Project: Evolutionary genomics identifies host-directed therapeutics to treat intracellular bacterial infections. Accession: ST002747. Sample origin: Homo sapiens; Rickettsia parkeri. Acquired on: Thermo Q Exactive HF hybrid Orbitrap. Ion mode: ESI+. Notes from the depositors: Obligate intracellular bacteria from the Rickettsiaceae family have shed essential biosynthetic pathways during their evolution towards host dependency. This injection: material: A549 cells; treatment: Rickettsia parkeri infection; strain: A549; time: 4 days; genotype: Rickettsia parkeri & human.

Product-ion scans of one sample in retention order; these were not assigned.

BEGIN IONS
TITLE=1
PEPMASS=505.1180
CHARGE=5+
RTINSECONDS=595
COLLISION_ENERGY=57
505.1183 100
424.3020 7
242.1612 7
452.2969 5
237.1343 5
195.1131 5
192.1126 4
212.1402 3
203.1507 3
496.5158 3
END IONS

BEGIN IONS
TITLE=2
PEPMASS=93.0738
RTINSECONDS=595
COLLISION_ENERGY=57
93.0740 100
74.9749 67
64.9422 64
72.8763 62
END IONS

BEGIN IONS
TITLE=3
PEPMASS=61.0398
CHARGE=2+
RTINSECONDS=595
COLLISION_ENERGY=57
61.0398 100
75.7971 3
107.7885 2
66.3525 2
55.4642 2
72.2123 2
92.2779 2
END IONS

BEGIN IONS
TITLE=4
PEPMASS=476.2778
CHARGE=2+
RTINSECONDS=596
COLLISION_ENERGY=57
476.2780 100
70.0652 69
71.0605 14
460.7576 7
84.0445 7
126.1024 6
183.1239 6
244.1298 5
441.2510 5
154.0971 4
END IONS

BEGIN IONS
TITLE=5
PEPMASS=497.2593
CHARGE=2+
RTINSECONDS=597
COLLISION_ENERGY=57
497.2593 100
84.0808 74
136.0757 16
91.0543 13
70.0652 13
129.1022 9
488.7452 6
865.4155 6
119.0490 5
84.0445 4
END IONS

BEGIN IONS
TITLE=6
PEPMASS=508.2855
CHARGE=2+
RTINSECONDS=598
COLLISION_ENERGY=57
508.2876 100
84.0808 54
129.1024 17
86.0964 12
470.7679 9
136.0622 7
385.7169 6
151.0863 5
143.1189 5
437.2723 4
END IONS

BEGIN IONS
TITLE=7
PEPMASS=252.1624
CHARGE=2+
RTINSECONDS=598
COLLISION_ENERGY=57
84.0807 100
252.1639 61
375.2286 20
100.0757 18
117.1018 15
243.1585 15
56.0497 12
58.0652 11
129.1023 9
70.0652 8
END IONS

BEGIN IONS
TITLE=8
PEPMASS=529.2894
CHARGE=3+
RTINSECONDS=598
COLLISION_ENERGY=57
129.1020 100
529.2899 99
693.3944 68
462.5974 67
693.8911 42
462.9314 40
216.8474 34
141.1024 27
523.6194 22
486.6098 21
END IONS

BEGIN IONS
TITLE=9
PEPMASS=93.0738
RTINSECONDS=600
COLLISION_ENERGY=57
83.5380 100
93.0738 98
64.6599 88
57.6197 86
END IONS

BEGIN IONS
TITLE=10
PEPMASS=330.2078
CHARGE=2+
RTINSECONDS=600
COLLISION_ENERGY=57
72.0809 100
70.0653 64
84.0808 56
473.3079 39
129.1021 29
159.1131 28
187.1081 25
330.2071 21
55.0544 21
98.9843 21
END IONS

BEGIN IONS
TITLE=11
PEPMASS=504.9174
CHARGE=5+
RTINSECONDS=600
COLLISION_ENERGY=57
504.9174 100
424.3052 4
242.1617 4
452.2983 3
237.1348 2
501.7110 2
379.2481 2
619.3799 2
183.1520 2
212.1378 2
END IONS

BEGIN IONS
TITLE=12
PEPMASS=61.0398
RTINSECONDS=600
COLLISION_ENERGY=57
61.0398 100
57.7150 2
END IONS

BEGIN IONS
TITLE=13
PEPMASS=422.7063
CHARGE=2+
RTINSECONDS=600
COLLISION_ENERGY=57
70.0652 100
110.0713 81
308.1535 55
615.2986 25
212.1022 24
156.0766 22
447.2092 20
83.0604 19
343.6723 15
169.0972 14
END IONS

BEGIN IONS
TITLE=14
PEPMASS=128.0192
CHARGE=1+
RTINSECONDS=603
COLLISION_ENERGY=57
82.0650 100
55.0544 64
86.0602 33
81.1046 31
60.0569 28
END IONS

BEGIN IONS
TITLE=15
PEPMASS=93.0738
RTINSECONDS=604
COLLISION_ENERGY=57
93.0741 100
83.9887 72
68.3252 70
54.8959 65
54.7169 60
END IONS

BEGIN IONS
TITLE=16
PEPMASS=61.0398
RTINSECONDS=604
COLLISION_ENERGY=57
61.0398 100
51.3776 2
55.5281 2
57.9128 2
END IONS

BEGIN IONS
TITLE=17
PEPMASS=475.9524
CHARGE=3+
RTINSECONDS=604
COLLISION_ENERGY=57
527.3239 100
577.8478 88
627.3842 82
129.1026 79
627.8802 54
145.0974 46
100.0756 40
173.1286 40
173.0921 38
578.3494 35
END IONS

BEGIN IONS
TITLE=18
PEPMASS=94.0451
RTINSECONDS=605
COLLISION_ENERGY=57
71.0292 100
80.0344 11
71.1050 11
END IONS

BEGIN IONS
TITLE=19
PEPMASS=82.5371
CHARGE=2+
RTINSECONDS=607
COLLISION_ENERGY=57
71.0292 100
80.0343 12
100.0241 9
71.5297 7
62.0240 6
87.0974 6
129.2432 5
102.1131 5
74.7879 5
156.9295 5
END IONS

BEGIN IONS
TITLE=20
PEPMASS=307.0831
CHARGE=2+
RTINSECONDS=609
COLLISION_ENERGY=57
84.0444 100
130.0499 84
355.0742 31
231.0429 27
76.0393 16
76.0216 16
56.0498 11
235.0214 10
177.0325 9
58.9952 9
END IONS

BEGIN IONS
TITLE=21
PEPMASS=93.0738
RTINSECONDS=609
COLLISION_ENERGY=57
93.0738 100
90.4095 58
END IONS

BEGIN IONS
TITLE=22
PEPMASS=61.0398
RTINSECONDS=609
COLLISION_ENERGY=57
61.0398 100
52.0550 2
56.2342 2
END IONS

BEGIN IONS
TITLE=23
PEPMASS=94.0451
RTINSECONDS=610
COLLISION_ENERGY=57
71.0291 100
80.0344 27
90.6085 20
70.6291 18
77.4337 16
54.2473 14
52.2848 14
END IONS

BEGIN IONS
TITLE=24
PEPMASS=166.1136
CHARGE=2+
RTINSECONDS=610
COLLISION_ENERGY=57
70.0652 100
60.0558 25
175.1192 22
136.5900 13
116.0707 8
120.0808 7
166.1135 4
END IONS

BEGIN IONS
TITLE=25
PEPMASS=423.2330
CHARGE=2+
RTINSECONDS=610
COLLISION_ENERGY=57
423.2329 100
84.0808 64
129.1025 21
70.0652 14
60.0446 13
385.7183 13
97.0282 6
197.1031 5
112.0871 5
406.0126 5
END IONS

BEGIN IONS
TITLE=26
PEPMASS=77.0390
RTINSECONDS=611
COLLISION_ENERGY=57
51.0232 100
77.0386 30
53.0388 28
50.0155 24
END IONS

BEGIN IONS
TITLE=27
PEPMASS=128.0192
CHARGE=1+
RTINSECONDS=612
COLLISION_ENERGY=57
82.0651 100
100.0756 44
55.0543 34
113.0565 32
117.8481 31
END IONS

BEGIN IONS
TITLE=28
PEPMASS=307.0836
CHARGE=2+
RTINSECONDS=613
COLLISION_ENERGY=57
84.0444 100
130.0494 95
442.6693 52
156.9757 51
471.9590 50
553.4487 46
220.9091 44
89.8553 42
77.8503 40
END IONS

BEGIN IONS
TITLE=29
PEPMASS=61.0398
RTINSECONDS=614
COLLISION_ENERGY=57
61.0398 100
57.3112 2
55.0342 2
END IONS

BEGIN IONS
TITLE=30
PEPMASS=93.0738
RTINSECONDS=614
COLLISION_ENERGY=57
93.0743 100
54.3599 75
80.0504 72
54.8174 67
END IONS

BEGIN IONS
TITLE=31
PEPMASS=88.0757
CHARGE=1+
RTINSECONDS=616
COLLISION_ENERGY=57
88.0757 100
70.0652 31
END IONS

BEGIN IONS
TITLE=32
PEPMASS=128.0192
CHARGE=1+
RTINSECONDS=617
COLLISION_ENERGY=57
82.0652 100
55.0544 39
81.1176 31
END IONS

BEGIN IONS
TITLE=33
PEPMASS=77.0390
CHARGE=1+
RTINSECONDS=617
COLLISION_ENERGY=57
51.0232 100
77.0387 31
50.0154 23
53.0390 20
61.2289 7
69.4128 7
END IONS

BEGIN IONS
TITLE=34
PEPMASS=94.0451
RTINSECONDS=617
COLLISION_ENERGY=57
71.0291 100
80.0345 35
79.0530 16
END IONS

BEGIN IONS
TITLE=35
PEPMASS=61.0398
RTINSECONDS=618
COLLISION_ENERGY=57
61.0398 100
59.9347 2
61.0840 2
END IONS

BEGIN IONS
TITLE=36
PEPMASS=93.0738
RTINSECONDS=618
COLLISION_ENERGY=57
59.5571 100
66.6920 97
74.0919 91
73.8244 90
76.8788 89
55.5997 86
END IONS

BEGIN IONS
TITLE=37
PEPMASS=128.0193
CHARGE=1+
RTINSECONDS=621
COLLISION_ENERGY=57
82.0652 100
55.0545 53
100.0751 48
104.9511 45
END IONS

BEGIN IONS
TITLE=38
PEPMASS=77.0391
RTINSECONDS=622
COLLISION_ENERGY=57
51.0232 100
50.0155 25
77.0386 24
53.0389 13
63.8150 7
50.3121 7
END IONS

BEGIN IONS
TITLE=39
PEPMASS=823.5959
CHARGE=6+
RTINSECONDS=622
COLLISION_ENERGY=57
823.5936 100
820.7573 7
820.9204 4
820.4239 4
815.7644 3
820.5926 3
4005.6509 3
888.4772 3
1665.2059 3
1445.1858 3
END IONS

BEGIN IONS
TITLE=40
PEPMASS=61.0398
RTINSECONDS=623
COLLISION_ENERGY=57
61.0398 100
53.8068 2
END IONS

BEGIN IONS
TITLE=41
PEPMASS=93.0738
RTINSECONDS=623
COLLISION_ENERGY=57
87.5576 100
66.9307 92
77.9955 88
END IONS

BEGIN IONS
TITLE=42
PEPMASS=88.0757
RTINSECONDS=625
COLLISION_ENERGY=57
88.0757 100
70.0652 35
END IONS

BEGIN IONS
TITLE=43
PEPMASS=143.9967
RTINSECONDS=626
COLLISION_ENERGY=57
116.9726 100
98.0602 86
98.0963 79
73.0287 71
70.0655 65
101.9802 48
END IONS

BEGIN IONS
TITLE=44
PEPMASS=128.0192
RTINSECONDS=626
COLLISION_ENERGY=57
82.0655 100
73.5200 37
65.1987 35
69.2310 34
END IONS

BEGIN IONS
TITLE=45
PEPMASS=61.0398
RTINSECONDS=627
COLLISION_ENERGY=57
61.0398 100
56.1667 2
52.6461 2
52.6399 2
END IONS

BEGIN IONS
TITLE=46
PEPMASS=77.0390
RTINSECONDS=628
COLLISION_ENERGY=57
51.0232 100
77.0386 34
53.0388 18
50.0153 16
70.4466 6
END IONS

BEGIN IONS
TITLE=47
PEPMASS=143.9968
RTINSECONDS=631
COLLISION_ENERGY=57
98.0599 100
70.0652 88
64.9281 76
57.8865 73
56.3647 71
138.3011 67
END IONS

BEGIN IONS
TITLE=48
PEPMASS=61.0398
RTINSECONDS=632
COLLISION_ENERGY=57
61.0398 100
52.4139 2
END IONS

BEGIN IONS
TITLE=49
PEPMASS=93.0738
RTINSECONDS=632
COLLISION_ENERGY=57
93.0738 100
54.3041 71
64.9387 68
END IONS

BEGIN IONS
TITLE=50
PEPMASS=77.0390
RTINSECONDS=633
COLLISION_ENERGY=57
51.0232 100
77.0385 42
53.0387 27
50.0153 22
61.2190 6
64.6777 6
67.8503 6
END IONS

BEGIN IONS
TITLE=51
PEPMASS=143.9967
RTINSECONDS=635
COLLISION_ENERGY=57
98.0969 100
98.0601 95
73.0286 82
70.0651 82
116.9715 75
END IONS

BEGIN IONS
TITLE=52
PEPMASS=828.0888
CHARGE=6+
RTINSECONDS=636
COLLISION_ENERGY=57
828.0864 100
824.9235 7
825.2550 6
820.5778 5
825.4129 5
773.8883 5
822.4071 5
810.7475 4
815.9026 4
2395.7656 4
END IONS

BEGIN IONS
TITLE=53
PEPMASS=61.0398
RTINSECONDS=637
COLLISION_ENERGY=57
61.0398 100
52.0704 2
END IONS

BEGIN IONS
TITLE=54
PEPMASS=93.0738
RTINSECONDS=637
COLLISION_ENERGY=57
93.0738 100
60.5022 80
87.7094 71
END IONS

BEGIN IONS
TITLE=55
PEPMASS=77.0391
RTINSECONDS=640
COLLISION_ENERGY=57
51.0232 100
77.0386 25
50.0154 19
53.0389 16
61.6444 6
END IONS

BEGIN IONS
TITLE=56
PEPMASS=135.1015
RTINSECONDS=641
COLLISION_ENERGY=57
95.0493 100
73.0650 88
104.0173 81
END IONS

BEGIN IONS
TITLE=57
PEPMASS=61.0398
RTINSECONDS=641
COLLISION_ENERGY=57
61.0398 100
51.4160 2
51.0537 2
58.3892 2
54.5784 2
56.8873 2
END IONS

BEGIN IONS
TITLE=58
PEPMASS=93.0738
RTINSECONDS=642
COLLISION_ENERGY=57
75.7995 100
76.2568 97
83.9836 97
END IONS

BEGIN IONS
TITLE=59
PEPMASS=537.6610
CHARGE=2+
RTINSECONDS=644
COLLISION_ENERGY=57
97.0284 100
330.8455 91
407.8493 55
447.1357 51
425.8615 47
188.9246 44
286.0688 40
268.8910 38
250.8803 38
348.8569 33
END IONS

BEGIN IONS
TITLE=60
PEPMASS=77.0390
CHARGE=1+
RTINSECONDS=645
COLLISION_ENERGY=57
51.0232 100
77.0386 28
50.0155 26
53.0387 19
52.5314 6
51.6237 5
73.4626 5
END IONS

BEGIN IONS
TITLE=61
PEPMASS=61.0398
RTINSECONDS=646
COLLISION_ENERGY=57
61.0398 100
52.8897 2
END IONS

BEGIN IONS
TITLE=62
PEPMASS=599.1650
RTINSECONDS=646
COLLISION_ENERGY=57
86.0600 100
286.0692 98
98.9842 98
162.0760 88
62.0602 82
109.0282 53
127.0393 48
96.0444 47
81.0334 43
69.0335 40
END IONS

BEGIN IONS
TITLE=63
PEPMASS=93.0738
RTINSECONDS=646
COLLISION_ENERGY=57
54.1665 100
61.2700 100
END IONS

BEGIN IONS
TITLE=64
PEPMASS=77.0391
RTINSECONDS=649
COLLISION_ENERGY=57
51.0232 100
77.0386 29
50.0154 21
53.0389 19
74.2789 5
END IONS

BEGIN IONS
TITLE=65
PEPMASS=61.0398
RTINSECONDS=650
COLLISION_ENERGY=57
61.0398 100
51.4148 2
58.1118 2
57.5123 2
END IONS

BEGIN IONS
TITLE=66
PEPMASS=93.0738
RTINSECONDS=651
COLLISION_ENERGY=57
93.0738 100
86.4269 90
61.4172 89
65.9027 79
51.1758 78
END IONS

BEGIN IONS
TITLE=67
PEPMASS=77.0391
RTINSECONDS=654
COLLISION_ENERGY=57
51.0232 100
77.0386 29
50.0154 19
53.0389 18
53.8036 5
END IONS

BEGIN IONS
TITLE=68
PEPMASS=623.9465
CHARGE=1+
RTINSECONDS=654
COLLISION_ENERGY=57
136.0617 100
99.4440 34
57.4684 31
131.9725 30
197.0458 30
121.4316 30
73.2427 28
52.7199 27
END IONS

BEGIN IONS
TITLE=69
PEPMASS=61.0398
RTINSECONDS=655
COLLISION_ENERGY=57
61.0398 100
58.8169 2
END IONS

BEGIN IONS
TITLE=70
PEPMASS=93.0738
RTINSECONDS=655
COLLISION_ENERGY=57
85.9862 100
51.5720 92
70.2966 91
52.8055 90
53.1120 89
52.5958 86
51.4061 82
END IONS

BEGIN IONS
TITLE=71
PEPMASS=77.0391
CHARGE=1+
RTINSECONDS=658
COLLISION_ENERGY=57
51.0232 100
77.0386 31
53.0389 23
50.0155 21
69.2974 4
51.3377 4
END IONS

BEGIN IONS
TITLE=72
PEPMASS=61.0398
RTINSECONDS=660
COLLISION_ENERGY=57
61.0398 100
59.2384 2
END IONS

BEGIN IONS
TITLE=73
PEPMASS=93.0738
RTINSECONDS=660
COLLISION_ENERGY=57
93.0736 100
63.2863 67
61.0180 55
END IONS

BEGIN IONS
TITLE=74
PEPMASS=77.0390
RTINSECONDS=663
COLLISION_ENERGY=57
51.0232 100
77.0386 32
50.0154 25
53.0387 24
70.2979 5
END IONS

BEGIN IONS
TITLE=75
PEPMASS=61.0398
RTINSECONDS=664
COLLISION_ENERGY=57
61.0398 100
END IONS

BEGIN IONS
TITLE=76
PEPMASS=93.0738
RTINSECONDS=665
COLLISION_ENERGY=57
82.5710 100
61.1547 95
83.6269 94
51.8922 89
68.3106 88
52.9682 88
52.7360 84
53.3839 76
END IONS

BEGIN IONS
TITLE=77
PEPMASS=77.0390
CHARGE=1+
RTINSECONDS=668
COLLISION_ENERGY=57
51.0232 100
77.0386 39
53.0388 25
50.0154 20
57.3083 6
50.2832 6
56.0229 5
END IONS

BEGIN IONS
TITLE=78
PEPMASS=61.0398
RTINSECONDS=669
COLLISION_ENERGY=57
61.0398 100
END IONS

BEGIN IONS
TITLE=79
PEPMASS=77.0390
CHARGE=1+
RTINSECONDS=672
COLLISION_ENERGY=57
51.0232 100
77.0386 38
50.0154 27
53.0389 23
74.4639 6
END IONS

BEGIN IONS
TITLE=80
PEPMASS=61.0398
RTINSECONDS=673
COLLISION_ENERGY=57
61.0398 100
59.4324 1
58.4360 1
END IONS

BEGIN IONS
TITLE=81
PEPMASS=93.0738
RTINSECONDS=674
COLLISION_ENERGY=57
58.0415 100
53.4207 100
72.9145 97
END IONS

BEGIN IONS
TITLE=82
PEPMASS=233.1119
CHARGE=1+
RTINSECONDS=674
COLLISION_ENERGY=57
216.0869 100
95.0492 63
142.9957 59
160.0227 51
105.0449 38
53.0389 36
222.7946 33
159.0328 27
51.0228 26
END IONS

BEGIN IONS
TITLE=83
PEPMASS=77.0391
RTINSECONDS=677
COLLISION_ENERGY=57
51.0232 100
77.0384 31
50.0154 20
53.0387 19
52.4647 6
72.8925 5
60.9586 5
END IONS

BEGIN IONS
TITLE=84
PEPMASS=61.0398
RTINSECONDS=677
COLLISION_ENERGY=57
61.0398 100
50.8768 1
END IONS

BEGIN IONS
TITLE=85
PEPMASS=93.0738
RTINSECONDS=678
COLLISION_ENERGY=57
78.8991 100
50.9184 95
END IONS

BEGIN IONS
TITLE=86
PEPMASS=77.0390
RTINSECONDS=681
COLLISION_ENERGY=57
51.0232 100
77.0387 30
53.0389 27
50.0154 22
50.1615 5
66.2663 5
END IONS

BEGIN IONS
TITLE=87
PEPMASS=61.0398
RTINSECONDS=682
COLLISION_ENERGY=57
61.0398 100
END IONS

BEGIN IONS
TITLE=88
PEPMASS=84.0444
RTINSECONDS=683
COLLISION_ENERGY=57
84.0445 100
56.0497 36
END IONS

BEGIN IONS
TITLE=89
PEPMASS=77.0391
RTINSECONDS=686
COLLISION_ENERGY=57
51.0232 100
77.0386 43
50.0154 30
53.0388 28
62.4541 5
53.0213 4
END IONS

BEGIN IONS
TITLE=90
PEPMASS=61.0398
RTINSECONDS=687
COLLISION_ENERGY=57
61.0398 100
56.4369 1
53.9592 1
57.0929 1
56.7614 1
53.8561 1
53.7511 1
52.8736 1
55.9890 1
50.3544 1
END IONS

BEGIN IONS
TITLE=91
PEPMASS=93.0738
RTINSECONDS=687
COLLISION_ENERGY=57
73.2534 100
57.2663 98
50.1214 95
END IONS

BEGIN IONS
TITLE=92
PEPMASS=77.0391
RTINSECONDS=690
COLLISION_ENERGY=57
51.0232 100
77.0387 30
53.0388 30
50.0154 23
END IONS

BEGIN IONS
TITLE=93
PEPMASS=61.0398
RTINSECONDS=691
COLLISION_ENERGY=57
61.0399 100
END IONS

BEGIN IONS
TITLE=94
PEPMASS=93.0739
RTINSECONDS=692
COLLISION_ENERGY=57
74.8388 100
END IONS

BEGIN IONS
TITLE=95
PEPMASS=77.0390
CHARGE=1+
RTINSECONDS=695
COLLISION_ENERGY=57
51.0232 100
77.0387 30
50.0155 23
53.0388 21
END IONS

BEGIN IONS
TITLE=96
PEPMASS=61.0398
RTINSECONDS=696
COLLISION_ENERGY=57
61.0398 100
END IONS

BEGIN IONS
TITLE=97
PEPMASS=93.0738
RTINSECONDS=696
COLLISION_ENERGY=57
83.9851 100
59.3951 86
77.9226 77
END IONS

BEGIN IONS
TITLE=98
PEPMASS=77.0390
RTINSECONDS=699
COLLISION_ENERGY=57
51.0232 100
77.0385 28
53.0387 18
50.0154 16
END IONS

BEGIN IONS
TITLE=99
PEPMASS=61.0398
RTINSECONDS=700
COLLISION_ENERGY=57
61.0398 100
58.1114 1
END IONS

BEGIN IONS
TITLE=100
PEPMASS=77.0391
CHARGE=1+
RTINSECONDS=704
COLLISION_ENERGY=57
51.0232 100
77.0387 26
50.0154 25
53.0387 22
END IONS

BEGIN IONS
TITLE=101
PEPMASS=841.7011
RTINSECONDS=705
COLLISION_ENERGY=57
794.4056 100
795.4095 56
792.6230 46
631.3405 33
837.4478 33
790.2253 32
792.8248 27
839.3278 25
841.6910 21
704.3537 20
END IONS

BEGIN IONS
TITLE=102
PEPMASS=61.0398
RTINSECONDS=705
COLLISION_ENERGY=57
61.0398 100
57.4018 1
51.2628 1
END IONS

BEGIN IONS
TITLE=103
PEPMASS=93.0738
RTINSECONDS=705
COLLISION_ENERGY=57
54.9722 100
62.1485 91
50.6830 80
64.9366 79
51.8539 77
69.7049 70
END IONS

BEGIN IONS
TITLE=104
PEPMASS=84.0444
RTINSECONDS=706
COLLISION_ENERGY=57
84.0444 100
56.0497 36
END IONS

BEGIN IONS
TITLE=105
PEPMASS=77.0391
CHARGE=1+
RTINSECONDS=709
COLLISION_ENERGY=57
51.0232 100
77.0386 36
53.0389 30
50.0154 23
54.8223 5
51.3722 5
63.2209 4
END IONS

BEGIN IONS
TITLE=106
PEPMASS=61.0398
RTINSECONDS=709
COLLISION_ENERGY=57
61.0398 100
50.0445 2
52.6173 1
54.8252 1
END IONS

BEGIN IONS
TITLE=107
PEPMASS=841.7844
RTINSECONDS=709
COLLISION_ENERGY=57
794.4001 100
795.4092 35
839.3356 32
631.3394 30
779.7253 27
796.4133 23
809.4308 18
834.2215 18
525.2681 17
837.4432 17
END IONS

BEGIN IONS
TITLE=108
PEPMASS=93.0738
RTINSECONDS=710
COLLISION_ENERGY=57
59.0477 100
77.2511 84
53.3782 79
79.5947 66
END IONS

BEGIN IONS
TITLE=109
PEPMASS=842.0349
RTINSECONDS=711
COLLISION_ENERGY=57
794.4011 100
795.4017 68
631.3384 40
827.4578 37
809.3193 34
839.6440 31
825.2328 31
809.0282 30
779.6246 29
791.4271 27
END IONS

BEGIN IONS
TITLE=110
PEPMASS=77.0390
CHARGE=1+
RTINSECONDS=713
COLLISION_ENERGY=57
51.0232 100
77.0386 33
50.0154 27
53.0389 18
66.6505 4
END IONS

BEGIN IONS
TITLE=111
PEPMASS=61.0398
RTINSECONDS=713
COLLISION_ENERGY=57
61.0398 100
END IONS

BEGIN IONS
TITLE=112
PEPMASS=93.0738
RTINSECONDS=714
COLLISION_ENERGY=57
91.1296 100
END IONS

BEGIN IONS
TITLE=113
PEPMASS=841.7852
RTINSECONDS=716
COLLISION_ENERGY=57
794.4068 100
631.3365 37
795.4059 34
829.0505 18
829.2546 17
827.4506 16
836.4426 14
829.4167 13
838.4484 12
802.7247 12
END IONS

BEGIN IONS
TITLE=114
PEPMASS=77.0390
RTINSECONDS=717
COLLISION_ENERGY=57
51.0232 100
77.0386 32
53.0389 21
50.0154 15
END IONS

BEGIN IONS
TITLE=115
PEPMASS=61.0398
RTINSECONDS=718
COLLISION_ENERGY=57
61.0398 100
50.6589 1
END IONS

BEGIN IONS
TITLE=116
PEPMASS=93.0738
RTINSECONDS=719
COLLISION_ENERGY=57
56.1252 100
57.5142 96
END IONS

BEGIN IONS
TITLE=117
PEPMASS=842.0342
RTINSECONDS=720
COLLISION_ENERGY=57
794.4111 100
795.4088 47
829.1453 32
839.5443 25
631.3375 24
525.2689 20
798.4111 19
832.0070 18
819.3425 17
808.9227 17
END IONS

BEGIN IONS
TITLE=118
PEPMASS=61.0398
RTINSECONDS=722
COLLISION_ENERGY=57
61.0398 100
50.3025 1
END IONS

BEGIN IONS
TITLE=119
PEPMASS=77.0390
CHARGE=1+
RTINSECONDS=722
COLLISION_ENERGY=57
51.0232 100
77.0387 32
50.0154 24
53.0389 23
70.3197 4
53.1336 4
68.5814 4
64.9395 4
END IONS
